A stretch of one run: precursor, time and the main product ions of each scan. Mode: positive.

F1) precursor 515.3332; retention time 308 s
515.3309;1.000
513.3236;0.109
499.3204;0.058
458.2870;0.052
447.2619;0.056
433.3078;0.052
379.2063;0.053
379.0784;0.052
317.1661;0.052
293.2256;0.065
281.0985;0.067
251.1806;0.052
221.1115;0.053
203.0975;0.064

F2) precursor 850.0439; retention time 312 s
817.3217;0.067
809.0043;0.288
808.3112;0.069
807.9975;1.000
728.7664;0.078
633.3370;0.066
569.1898;0.068
499.0921;0.094
380.2591;0.075
373.2426;0.073
337.2795;0.073
257.1571;0.066
213.1255;0.112
185.1281;0.075

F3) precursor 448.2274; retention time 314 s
448.2235;0.645
446.2227;0.286
417.1486;0.159
375.2645;0.141
363.1904;0.344
362.1926;1.000
351.1603;0.307
341.0417;0.155
319.2489;0.158
319.1350;0.201
189.0926;0.199
188.1022;0.163
184.0717;0.163
177.0947;0.236

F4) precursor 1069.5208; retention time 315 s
611.3781;0.304
593.3802;0.459
551.3693;0.485
533.3539;0.395
511.3388;0.388
503.3531;0.311
452.3279;0.332
451.3208;1.000
434.3073;0.351
433.3126;0.746
421.3113;0.788
403.2980;0.443
219.0495;0.894
199.1487;0.351

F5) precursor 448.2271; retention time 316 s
448.2239;0.608
415.0489;0.091
413.2190;0.099
412.2786;0.093
364.1980;0.125
363.2023;0.186
362.1876;1.000
352.1929;0.088
332.1500;0.080
317.1968;0.088
317.0938;0.073
263.1612;0.107
241.1142;0.086
198.1374;0.072

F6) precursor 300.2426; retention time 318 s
298.3016;0.204
297.1771;0.272
284.2321;0.253
275.0954;0.260
248.8762;0.279
239.0920;0.400
218.1648;1.000
215.1726;0.291
209.1121;0.215
201.1374;0.325
195.1161;0.438
184.0971;0.362
181.0246;0.309
171.0802;0.347

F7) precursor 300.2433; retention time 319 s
300.2431;1.000
270.0186;0.066
263.0990;0.067
255.2183;0.101
250.1593;0.058
240.2296;0.070
229.0859;0.035
218.1642;0.323
204.9233;0.095
187.1403;0.072
184.1212;0.088

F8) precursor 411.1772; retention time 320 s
409.1631;1.000
395.2248;0.091
380.2024;0.107
367.1935;0.091
351.1292;0.091
317.1035;0.093
279.0414;0.123
256.1396;0.126
245.1510;0.108
243.0862;0.183
241.1177;0.115
239.1850;0.115
209.1300;0.105
204.0348;0.108

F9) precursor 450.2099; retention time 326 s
450.2100;0.599
448.2219;0.677
390.1875;1.000
375.1863;0.146
365.2071;0.157
362.1888;0.140
356.1642;0.135
349.1537;0.153
330.1640;0.521
322.1598;0.156
270.1434;0.166
261.1488;0.159
237.1574;0.141
188.1467;0.208

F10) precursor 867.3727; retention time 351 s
867.3623;0.328
864.5590;0.123
604.7874;0.146
467.2838;0.155
454.1810;0.245
453.1686;1.000
438.1981;0.219
437.1908;0.350
434.3861;0.131
421.3175;0.127
380.2409;0.130
335.2112;0.121
272.1348;0.125
184.0743;0.151

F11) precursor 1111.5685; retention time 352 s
635.4275;0.221
553.3845;0.368
551.3739;0.281
533.3606;0.799
452.3205;0.209
451.3177;0.618
434.3148;0.402
433.3078;0.944
422.3176;0.436
421.3106;0.776
415.3004;0.290
403.3014;0.632
245.1530;0.364
219.0491;1.000

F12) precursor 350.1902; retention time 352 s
350.1892;1.000
295.7087;0.031
272.1476;0.096
258.1303;0.037
249.1486;0.034
247.1295;0.038
246.1502;0.045
246.1271;0.084
245.1084;0.031
244.1181;0.121
243.1000;0.040
240.0676;0.029
228.0928;0.034
217.0872;0.064

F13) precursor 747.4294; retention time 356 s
709.3969;0.110
687.2543;0.111
643.0385;0.096
533.0671;0.109
477.2963;0.118
455.2823;0.109
439.1985;0.131
438.1984;0.224
437.1944;1.000
281.1912;0.198
278.0527;0.125
267.1689;0.099
262.2322;0.132
231.1717;0.168

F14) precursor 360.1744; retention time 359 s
360.1792;0.637
358.2378;0.215
343.1440;0.194
323.1205;0.212
302.9360;0.120
278.1881;0.283
271.1536;0.130
261.2172;0.148
256.1144;0.181
245.1195;0.137
244.1095;1.000
243.1045;0.269
233.0687;0.137
185.0729;0.116

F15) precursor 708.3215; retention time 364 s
708.3177;1.000
661.8189;0.085
650.3063;0.089
649.2988;0.347
648.3017;0.966
588.2773;0.203
528.5944;0.086
468.2355;0.098
395.2093;0.092
367.1881;0.107
338.1053;0.092
337.1017;0.188
267.1996;0.085
184.0728;0.225

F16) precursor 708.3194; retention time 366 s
708.3215;0.901
649.2936;0.285
648.3009;1.000
588.2775;0.142
531.2767;0.159
523.1354;0.157
468.2241;0.211
382.1330;0.136
381.1268;0.198
354.1767;0.173
338.1241;0.161
277.2254;0.130
266.1978;0.298
184.0754;0.313

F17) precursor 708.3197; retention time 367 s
708.3136;1.000
650.2806;0.115
648.2949;0.616
634.3723;0.103
508.3202;0.101
468.2395;0.163
437.1956;0.139
350.2067;0.099
348.1874;0.114
266.1917;0.111
263.1432;0.106
254.1089;0.111
238.1466;0.111
184.1190;0.115

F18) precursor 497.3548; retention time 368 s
497.3593;1.000
495.3402;0.635
478.2034;0.123
437.4367;0.120
397.0373;0.134
386.2289;0.146
343.1749;0.166
288.9098;0.155
259.1740;0.228
257.1880;0.134
257.1430;0.149
237.1707;0.127
235.0004;0.146
175.1497;0.177

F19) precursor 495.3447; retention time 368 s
495.3398;1.000
493.3276;0.210
483.2209;0.114
463.9792;0.181
389.1962;0.160
378.0445;0.126
362.1533;0.146
353.2089;0.111
334.3392;0.153
266.2529;0.151
237.1467;0.108
231.1469;0.108
223.1577;0.123
171.1099;0.109

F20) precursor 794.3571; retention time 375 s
794.3527;1.000
735.3584;0.095
734.3342;0.449
674.3124;0.070
614.2988;0.052
554.2736;0.073
529.3793;0.065
506.3925;0.048
481.3261;0.141
353.1531;0.048
352.2441;0.046
311.1851;0.050
297.2007;0.049
227.0722;0.054

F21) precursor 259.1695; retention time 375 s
245.0885;0.274
244.1735;0.236
243.1712;0.216
241.1604;0.277
232.1139;0.446
232.0947;0.172
232.0527;0.284
230.1024;0.186
218.1169;0.176
217.0867;1.000
215.0711;0.372
205.0538;0.172
198.0472;0.169
197.1363;0.233

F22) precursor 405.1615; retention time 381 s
405.1641;1.000
403.2431;0.127
388.1497;0.183
387.1508;0.536
374.1891;0.069
370.1405;0.066
369.1427;0.178
353.1413;0.074
351.1252;0.119
331.2901;0.081
265.1604;0.074
222.0822;0.075
213.0916;0.077
206.1126;0.096

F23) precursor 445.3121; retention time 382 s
445.3129;0.548
425.2424;0.046
422.1344;0.038
405.1683;0.135
387.1547;0.047
364.1986;0.126
363.1896;0.428
362.1903;1.000
351.1537;0.047
331.2284;0.041
284.1648;0.043
272.1767;0.037
246.1210;0.041
193.1608;0.041

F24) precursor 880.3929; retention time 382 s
880.3937;1.000
822.3844;0.049
821.3768;0.070
820.3747;0.266
760.3701;0.082
732.1469;0.051
541.2716;0.050
513.3086;0.049
508.3740;0.049
500.9794;0.050
452.3143;0.051
391.1625;0.053
359.2195;0.053
184.0776;0.070

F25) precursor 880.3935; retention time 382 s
880.3923;1.000
821.3755;0.105
820.3669;0.198
787.3905;0.040
761.3884;0.048
760.3544;0.060
701.3199;0.044
580.2762;0.038
554.3609;0.036
530.3185;0.037
396.1765;0.041
250.1960;0.036
184.0737;0.089
181.0985;0.055

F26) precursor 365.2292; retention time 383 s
300.2589;0.154
299.2014;0.269
285.2196;0.174
281.1311;0.156
271.2090;0.349
258.0925;0.194
254.1990;0.188
253.1982;1.000
238.1702;0.200
219.0782;0.157
211.1497;0.217
209.1270;0.150
197.1305;0.390
179.0825;0.193

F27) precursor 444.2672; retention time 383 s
444.2708;0.196
419.2054;0.055
364.1858;0.054
363.1957;0.321
362.1911;1.000
351.1524;0.053
311.2748;0.047
262.1586;0.058
240.0742;0.047
231.1696;0.050
229.1345;0.048
225.1082;0.048
203.1391;0.056
173.1358;0.050

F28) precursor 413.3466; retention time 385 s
413.3517;1.000
403.1592;0.101
398.3160;0.097
396.3200;0.460
395.3601;0.099
370.3065;0.132
355.3040;0.230
354.3032;0.353
309.3322;0.100
296.2966;0.113
267.0964;0.090
255.2102;0.164
235.1607;0.099
175.1158;0.326

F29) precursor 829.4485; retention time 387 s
825.9784;0.140
779.4435;0.132
769.0985;0.091
551.0540;0.093
519.3841;0.371
497.3694;0.096
461.2649;0.089
454.3618;0.367
453.3573;1.000
357.1442;0.089
355.2003;0.101
263.1483;0.111
259.1755;0.101
184.0741;0.214

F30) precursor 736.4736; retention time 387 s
686.4528;0.120
678.3605;0.080
677.3627;0.225
648.1989;0.097
619.3309;0.085
561.3024;0.095
471.1933;0.094
411.3301;0.100
341.2455;0.085
329.2034;0.097
247.0287;0.104
224.1412;0.079
185.0722;0.162
184.0742;1.000

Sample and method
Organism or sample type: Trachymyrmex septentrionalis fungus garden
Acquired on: maXis
Study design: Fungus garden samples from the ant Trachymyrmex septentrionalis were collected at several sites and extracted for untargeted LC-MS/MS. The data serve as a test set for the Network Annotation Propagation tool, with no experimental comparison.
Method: C18 reversed phase, ESI, maXis Q-TOF
Material: fungus garden
Extract: dichloromethane/methanol
Dataset: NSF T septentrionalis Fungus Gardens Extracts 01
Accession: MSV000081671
